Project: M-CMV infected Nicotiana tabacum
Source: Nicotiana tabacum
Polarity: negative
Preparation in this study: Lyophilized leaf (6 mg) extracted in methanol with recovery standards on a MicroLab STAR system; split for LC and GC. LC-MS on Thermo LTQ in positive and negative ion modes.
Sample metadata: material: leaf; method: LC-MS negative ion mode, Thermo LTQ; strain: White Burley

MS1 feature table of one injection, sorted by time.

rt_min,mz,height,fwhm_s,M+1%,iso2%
5.97,861.6,7.7e3,4,-,-
5.98,673.7,8.7e3,3,-,-
5.99,179.1,3.0e4,126,-,-
5.99,885.2,2.1e4,17,-,-
5.99,92.2,1.4e4,11,-,-
5.99,861.3,9.4e3,11,-,-
5.99,596.3,8.7e3,2,51,-
6.00,359.4,1.3e4,4,-,-
6.01,397.0,4.4e4,3,-,-
6.01,353.2,3.1e4,3,24,-
6.01,279.4,1.5e4,2,19,-
6.01,396.4,1.1e4,3,-,-
6.01,527.5,3.0e4,2,31,10
6.01,886.3,1.3e4,17,-,-
6.01,871.3,1.2e4,24,64,-
6.01,383.5,1.1e4,3,26,-
6.02,669.5,1.1e4,5,-,-
6.04,907.3,8.0e3,4,64,-
6.06,173.0,2.6e4,51,-,-
6.07,393.4,9.1e3,2,41,-
6.07,431.5,7.7e3,2,45,-
6.09,955.4,1.0e4,4,-,-
6.13,372.9,2.2e5,2,17,-
6.13,329.0,1.2e5,2,21,-
6.14,372.2,2.6e4,2,-,-
6.14,328.4,1.5e4,4,-,-
6.14,884.6,7.5e3,10,-,-
6.15,106.5,1.6e4,3,-,-
6.15,695.6,1.3e4,5,-,-
6.16,311.4,1.2e5,2,24,4
6.16,805.4,1.0e4,5,40,29
6.17,873.6,2.8e4,25,-,-
6.17,848.4,1.1e4,12,-,-
6.17,860.3,9.7e3,16,-,-
6.17,862.2,1.1e4,21,42,22
6.19,280.4,3.4e4,2,-,-
6.19,355.8,1.8e4,2,-,-
6.20,874.7,1.9e4,17,-,-
6.20,106.9,1.6e4,13,-,-
6.20,859.2,1.5e4,20,-,-
